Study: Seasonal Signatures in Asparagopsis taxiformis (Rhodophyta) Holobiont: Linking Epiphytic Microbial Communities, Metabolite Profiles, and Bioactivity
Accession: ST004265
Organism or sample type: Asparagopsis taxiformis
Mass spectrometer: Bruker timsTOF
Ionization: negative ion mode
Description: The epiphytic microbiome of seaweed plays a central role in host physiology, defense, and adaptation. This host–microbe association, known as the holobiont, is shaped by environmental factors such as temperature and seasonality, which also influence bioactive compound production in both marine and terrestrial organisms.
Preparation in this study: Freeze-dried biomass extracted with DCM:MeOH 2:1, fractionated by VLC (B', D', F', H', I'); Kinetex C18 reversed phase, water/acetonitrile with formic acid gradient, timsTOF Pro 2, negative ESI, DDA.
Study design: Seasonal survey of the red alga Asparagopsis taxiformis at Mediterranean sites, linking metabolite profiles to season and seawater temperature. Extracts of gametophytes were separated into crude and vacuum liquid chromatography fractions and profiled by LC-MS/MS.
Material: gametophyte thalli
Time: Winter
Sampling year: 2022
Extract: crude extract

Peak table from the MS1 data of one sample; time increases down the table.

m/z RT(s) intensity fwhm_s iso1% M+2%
228.9321 350 9.7e3 176 - -
400.8684 354 6.5e3 118 - -
188.9395 360 1.7e4 178 - -
294.9042 360 7.2e3 139 - -
206.9501 362 8.3e3 164 - -
334.8966 364 7.8e3 139 - -
312.9146 364 4.3e3 144 - -
227.1288 366 7.1e3 7 - -
277.1812 369 2.2e5 8 19 2
412.6678 369 1.3e4 10 - -
410.6697 369 1.1e4 7 - -
414.6658 369 8.9e3 8 - -
528.5529 372 9.0e3 8 - -
526.5539 372 8.6e3 8 - -
530.5512 372 5.5e3 6 - -
572.5027 374 5.2e5 6 5 71
570.5047 374 4.1e5 6 5 -
318.7436 374 2.2e5 6 4 99
568.5067 374 1.6e5 6 6 -
576.4986 374 1.5e5 6 6 16
316.7457 374 7.8e4 6 - -
322.7397 374 6.9e4 6 - -
250.7537 374 3.8e4 8 - -
252.7518 374 3.4e4 8 - -
566.5085 374 2.4e4 8 - -
240.8332 374 1.4e4 8 - -
248.7557 374 1.3e4 8 - -
254.7497 374 1.1e4 8 - -
242.8313 374 7.2e3 6 - -
238.8350 374 7.2e3 5 - -
656.4861 374 6.4e3 8 - -
612.4950 374 5.7e3 8 - -
182.8249 374 5.7e3 14 - -
654.4903 374 5.0e3 6 - -
614.4930 374 4.8e3 8 - -
610.4974 374 4.8e3 6 - -
206.1553 374 4.1e3 8 - -
658.4850 374 4.1e3 6 - -
235.1215 377 2.0e4 7 - -
221.1547 377 1.4e4 7 - -
292.1918 377 6.7e3 7 - -
456.6393 379 8.5e3 6 - -
524.5488 379 8.3e3 7 - -
522.5502 379 8.2e3 6 - -
454.6415 379 7.5e3 6 - -
223.0284 381 9.0e3 7 - -
458.6374 381 6.2e3 6 - -
239.0599 382 4.2e3 7 - -
259.1918 385 5.0e3 37 - -
124.9245 396 8.1e3 7 - -
138.9402 396 7.5e3 7 - -
140.9382 396 7.3e3 7 - -
126.9223 397 6.9e3 8 - -
527.2537 397 5.5e3 10 31 -
513.0785 397 4.6e3 11 - -
445.1871 399 7.2e4 6 27 5
265.1088 399 1.5e4 8 16 -
771.3390 399 1.2e4 6 44 -
145.0508 399 9.2e3 8 - -
425.1582 399 7.4e3 6 - -
371.0729 399 4.1e3 6 - -
238.7539 400 1.8e4 8 - -
240.7519 400 1.7e4 8 - -
297.1533 400 1.1e4 10 17 -
265.1484 401 9.6e4 5 13 5
236.7560 401 6.0e3 8 - -
242.7499 401 5.2e3 8 - -
160.8431 401 4.4e3 8 - -
214.8939 405 1.9e4 7 - -
212.8962 405 1.4e4 7 - -
216.8912 405 4.6e3 7 - -
295.2285 405 4.4e3 8 - -
553.2699 406 8.3e3 6 27 -
291.2002 406 7.5e3 13 - -
263.1332 406 5.4e3 7 - -
122.9677 407 6.6e3 196 - -
269.2127 407 4.5e3 10 - -
269.1333 409 4.2e4 7 27 -
561.2544 409 5.8e3 7 31 -
323.2234 409 5.6e3 7 - -
539.2724 409 4.8e3 7 - -
395.2441 410 4.3e3 6 - -
260.8826 413 9.5e3 6 - -
594.9638 413 5.2e3 6 - -
270.1410 415 7.1e4 7 32 -
311.1691 415 3.3e4 9 25 -
271.1406 415 9.5e3 7 24 -
563.2700 415 8.5e3 7 31 -
541.2877 415 8.2e3 7 32 -
286.8388 415 4.4e3 7 - -
309.1747 419 5.0e4 7 17 -
481.2578 419 1.3e4 7 - -
297.2439 421 5.0e3 13 - -
305.2162 421 4.7e3 13 - -
555.2851 422 2.6e5 7 28 8
577.2679 422 2.6e4 6 - -
199.1706 422 2.3e4 6 - -
599.2486 422 1.2e4 9 30 -
639.2421 422 7.4e3 7 - -
715.1434 422 6.8e3 8 - -
337.9837 424 2.4e4 6 24 -
338.9824 424 2.1e4 6 24 -
339.9810 424 1.1e4 6 - -
336.9856 424 1.1e4 6 - -
698.9552 424 7.8e3 6 - -
700.9521 424 7.7e3 6 - -
597.0160 424 6.5e3 6 - -
599.0132 424 5.5e3 6 - -
277.1489 425 2.7e5 7 31 -
483.2735 425 3.6e4 6 26 -
278.1487 425 3.2e4 7 27 -
617.2789 425 5.4e3 7 - -
565.0352 425 4.5e3 6 - -
353.2009 427 2.0e4 6 17 -
470.7253 427 1.0e4 9 - -
531.3187 428 4.9e3 7 - -
325.1848 430 3.5e4 10 20 -
285.1566 431 3.0e4 8 24 -
569.3194 431 2.1e4 8 34 15
397.2269 431 1.1e4 6 - -
284.1568 433 2.1e5 8 31 -
293.1795 433 7.3e4 7 17 5
591.3013 433 1.6e4 8 34 15
362.2373 433 4.7e3 6 - -
631.2940 433 4.6e3 8 - -
421.2266 434 4.8e4 6 23 7
287.2231 434 8.8e3 60 22 -
441.2527 434 4.1e3 5 - -
249.1861 435 7.3e3 6 - -
295.2283 436 4.7e3 13 - -
653.3214 439 9.5e3 5 40 -
653.3763 443 1.2e4 7 35 -
713.3975 443 8.4e3 6 38 -
225.1865 444 4.5e3 8 - -
339.2004 446 2.8e4 9 22 5
291.1645 447 7.1e3 6 - -
606.9982 449 1.4e4 12 21 32
276.7995 449 6.0e3 16 - -
337.2055 450 3.4e4 5 20 -
595.0448 450 1.1e4 5 21 62
213.1860 450 8.2e3 7 - -
593.0477 450 5.2e3 5 - -
583.3161 450 4.3e3 4 - -
351.2540 451 5.9e3 7 - -
515.4065 452 6.2e3 8 40 -
569.6220 455 5.3e3 15 - -
719.3680 456 7.6e3 7 41 -
381.2315 458 1.7e4 6 20 -
473.2821 460 1.2e4 7 33 -
297.2436 460 7.1e3 16 23 -
251.2020 462 1.5e4 9 18 -
425.2582 463 6.2e3 6 - -
768.8718 464 1.0e4 9 28 75
299.2020 465 7.8e3 6 - -
321.2112 465 7.7e3 4 - -
368.3171 466 4.2e3 5 - -
753.3289 467 4.2e3 6 54 51
609.0136 469 6.1e3 11 23 39
239.2016 472 9.4e3 8 - -
233.1548 473 1.1e4 6 - -
542.9609 473 7.4e3 5 - -
544.9585 473 5.3e3 5 - -
255.2331 474 4.7e4 12 19 -
301.2173 478 5.7e4 8 22 -
227.2017 479 1.2e6 7 14 1
557.4966 479 4.1e3 5 - -
491.3224 480 2.8e4 6 27 -
551.3436 480 2.3e4 6 30 -
513.3049 480 5.7e3 6 - -
527.2992 480 5.6e3 5 - -
253.2173 482 2.4e4 6 21 -
277.2173 485 1.4e4 8 22 -
871.4878 490 5.7e3 7 53 -
449.2218 491 1.3e4 6 52 -
461.3307 491 5.5e3 6 - -
597.0155 493 1.0e4 5 - -
595.0186 493 5.1e3 5 - -
599.0128 494 8.0e3 6 - -
666.0590 494 6.8e3 5 42 -
253.2175 495 3.6e5 11 18 -
205.1598 496 2.0e5 6 16 1
449.3308 499 4.5e3 6 - -
281.2488 501 1.1e4 20 21 -
291.1969 502 1.9e4 6 - -
303.2334 505 1.4e5 7 20 3
438.8192 505 4.7e3 7 - -
465.3141 507 7.9e4 12 28 5
293.0551 507 8.3e3 4 - -
295.0530 507 7.9e3 5 - -
241.2176 508 1.8e5 7 17 2
672.4885 508 4.2e3 7 - -
126.9050 511 6.1e5 46 - -
463.2891 511 4.8e3 8 - -
279.2333 512 1.2e5 7 20 -
353.3066 512 2.8e4 8 24 -
624.9648 512 1.2e4 12 23 72
288.7788 512 1.1e4 30 - -
660.9415 512 9.3e3 12 22 99
724.8903 512 4.1e3 12 39 67
477.3049 514 1.2e4 5 36 -
649.3808 514 4.6e3 5 - -
786.8365 519 4.7e3 7 - -
439.3067 521 1.3e4 10 29 -
271.2282 521 5.4e3 65 - -
484.3058 522 7.0e3 5 - -
477.3044 524 4.8e4 6 33 7
871.4882 524 4.2e3 19 55 -
267.2333 525 4.0e4 12 19 -
412.3435 525 1.5e4 6 - -
395.2438 525 5.0e3 6 - -
334.3121 525 4.6e3 6 - -
351.2909 527 1.5e4 9 26 -
352.3225 527 1.5e4 6 27 -
690.2835 527 9.3e3 59 - -
305.2490 530 3.6e4 8 22 -
534.3031 530 7.2e3 6 - -
350.3064 530 6.3e3 14 - -
428.3383 530 6.1e3 8 - -
372.9633 532 8.6e4 7 18 54
370.9654 532 4.8e4 7 18 -
672.4879 532 8.4e3 8 45 -
467.2318 532 4.2e3 65 - -
479.3198 533 5.1e4 7 32 -
491.3200 533 2.8e4 12 30 -
255.2331 537 7.9e6 7 17 2
585.5281 537 8.0e4 9 41 12
561.4376 537 1.4e4 9 44 -
533.4545 537 1.3e4 6 - -
729.6246 537 1.1e4 9 52 21
255.4710 537 8.9e3 6 - -
323.2206 537 8.8e3 9 - -
255.7126 537 8.5e3 6 - -
337.2360 537 8.4e3 6 - -
663.5049 537 7.8e3 7 43 -
295.2256 537 7.6e3 7 - -
255.4955 537 7.5e3 6 - -
896.5427 537 7.2e3 7 - -
255.5117 537 7.1e3 6 - -
255.4396 537 7.0e3 6 - -
345.0718 537 6.8e3 7 - -
255.5704 537 6.7e3 6 - -
255.5504 537 6.5e3 6 - -
255.7547 537 5.1e3 7 - -
255.9960 537 4.8e3 6 - -
658.2774 537 4.3e3 18 33 -
418.9511 539 2.5e4 7 - -
420.9494 539 2.4e4 7 - -
785.4503 539 2.1e4 7 - -
667.4093 539 1.9e4 7 - -
330.2911 539 1.6e4 68 - -
686.5029 539 1.5e4 9 45 -
743.4583 539 1.3e4 5 38 -
549.3828 541 1.1e4 7 - -
590.4464 541 7.8e3 7 - -
855.4927 542 7.4e3 29 52 23
493.3353 544 7.3e4 6 34 -
329.2884 544 6.5e4 63 - -
761.4517 544 6.6e3 8 50 -
811.4662 545 5.7e3 8 48 -
443.2421 547 3.6e4 58 31 45
331.2652 547 4.4e3 7 - -
281.2488 548 1.6e6 9 20 2
611.5437 548 2.5e4 9 44 13
588.4301 548 5.2e3 8 - -
656.9897 548 5.1e3 9 - -
755.6391 548 4.2e3 7 66 -
655.4212 550 7.3e4 7 44 -
563.3984 550 1.9e4 9 31 -
691.3975 550 1.8e4 7 - -
172.9106 550 1.7e4 12 - -
604.4620 550 1.4e4 7 39 -
295.2646 552 1.7e4 11 20 -
787.4673 552 1.4e4 7 50 -
737.4519 554 2.5e5 7 41 13
670.4719 554 1.0e4 7 - -
695.3126 556 1.8e4 5 - -
681.2973 556 6.1e3 7 - -
269.2490 557 1.4e5 19 - -
763.4670 557 1.1e5 7 45 16
815.5883 557 5.3e3 49 54 -
479.0989 557 4.8e3 7 - -
654.4777 559 5.0e4 8 38 11
596.4359 559 4.8e4 8 36 11
813.4833 559 4.4e4 9 45 -
686.5039 559 2.1e4 7 44 -
288.7790 559 1.9e4 13 - -
782.8880 559 6.2e3 8 - -
290.7761 559 5.4e3 11 - -
572.4355 559 4.9e3 22 - -
784.8836 559 4.2e3 8 - -
820.8616 559 4.2e3 8 - -
307.2648 561 9.7e4 9 21 -
408.2677 561 3.1e4 60 - -
577.4148 561 1.6e4 13 38 -
574.4503 561 4.4e3 8 - -
789.4825 563 3.4e4 9 47 17
589.4153 563 1.8e4 8 37 -
695.4415 563 7.2e3 8 - -
467.2867 565 3.3e4 55 32 13
751.4676 565 1.7e4 6 - -
599.5440 565 5.1e3 17 41 -
839.4980 567 2.4e5 8 49 17
270.2525 567 2.7e4 19 - -
700.5194 567 1.2e4 13 41 -
407.2655 569 1.0e5 63 - -
453.2711 569 2.4e4 34 34 13
586.4512 569 4.5e3 8 - -
409.2650 571 1.1e4 61 - -
598.4507 571 1.0e4 7 - -
1001.3707 571 9.3e3 9 52 53
561.4196 571 8.5e3 8 - -
610.4511 571 8.2e3 9 - -
815.4977 571 7.5e3 9 52 -
691.4553 571 7.0e3 7 40 -
591.4302 573 4.1e4 7 36 10
658.2774 573 1.7e4 13 32 -
672.2927 573 1.1e4 13 30 -
559.4035 573 4.5e3 7 - -
242.1766 574 1.0e4 13 - -
704.4692 574 6.8e3 13 - -
765.4822 576 1.6e6 7 42 14
603.4298 576 5.0e3 9 - -
575.4346 578 1.5e4 7 - -
791.4977 580 2.5e5 7 46 15
841.5124 580 2.9e4 7 47 18
567.3903 580 1.1e4 11 34 -
573.4193 580 9.0e3 13 - -
157.1235 580 6.3e3 13 - -
624.4667 582 1.7e5 8 43 12
295.2644 582 1.3e5 13 20 3
600.4665 582 2.0e4 8 42 -
561.4195 582 1.6e4 9 28 -
509.2615 582 6.2e3 116 - -
223.0287 584 7.7e3 9 - -
817.5136 584 6.1e3 8 - -
651.4961 584 5.1e3 8 44 -
381.3738 586 1.1e4 28 30 -
605.4457 586 7.1e3 8 42 -
779.4984 588 2.4e4 8 42 -
640.3031 588 1.3e4 17 29 -
616.4614 588 6.4e3 9 - -
680.3179 588 5.2e3 19 32 -
686.3086 589 1.8e5 17 31 6
638.4825 589 1.2e5 8 41 12
700.3242 589 1.0e5 15 31 6
516.2881 589 1.6e4 17 31 -
476.2760 589 7.2e3 15 29 -
496.2823 589 6.9e3 17 33 -
556.3008 589 5.1e3 19 29 -
614.4832 589 4.9e3 8 - -
391.0212 589 4.9e3 15 - -
405.0365 589 4.8e3 15 - -
658.2778 591 3.0e4 11 31 -
575.4351 591 2.6e4 9 35 -
672.2933 591 1.9e4 11 29 -
332.2972 591 4.4e3 17 - -
488.2574 591 4.1e3 9 - -
796.4051 593 1.5e4 7 46 -
283.2645 595 9.3e5 7 19 2
613.5600 595 2.4e4 7 46 -
693.4707 595 8.1e3 7 - -
793.5136 599 3.4e5 8 45 16
819.5292 601 3.0e4 6 50 20
309.2802 603 1.2e5 8 22 -
719.4866 603 3.0e4 8 40 -
656.4928 603 1.1e4 8 - -
741.5157 603 8.4e3 13 52 -
629.4458 603 5.3e3 6 - -
619.4221 603 4.7e3 8 - -
827.4946 604 8.6e3 11 59 -
682.5086 604 8.4e3 8 - -
813.4804 604 4.8e3 11 56 -
745.5022 606 1.0e4 11 42 -
367.3586 608 7.1e3 17 31 -
313.0786 608 5.0e3 7 - -
451.2932 610 1.4e4 118 29 -
591.4632 610 5.4e3 30 - -
720.2952 612 5.7e3 11 - -
977.6414 612 4.8e3 17 59 -
421.8316 614 6.9e3 6 - -
335.2957 614 6.8e3 8 - -
377.2951 614 6.3e3 73 - -
441.2630 614 6.0e3 43 - -
405.2864 616 9.3e3 64 31 -
832.3237 616 5.1e3 36 - -
670.5094 618 1.2e4 8 43 -
389.3093 620 2.3e5 66 29 6
375.2938 620 9.8e4 77 27 -
407.3535 620 5.6e3 8 - -
365.2652 620 4.4e3 45 26 -
655.4219 621 5.8e4 9 40 9
947.5887 621 6.9e3 8 - -
351.2033 621 4.3e3 134 - -
522.3929 623 1.1e4 113 23 -
821.5457 625 2.1e4 9 44 16
657.4771 625 1.8e4 9 45 -
323.2961 625 1.2e4 13 30 -
297.2803 625 1.1e4 9 - -
683.4926 627 8.8e3 8 49 -
581.3583 627 4.8e3 115 - -
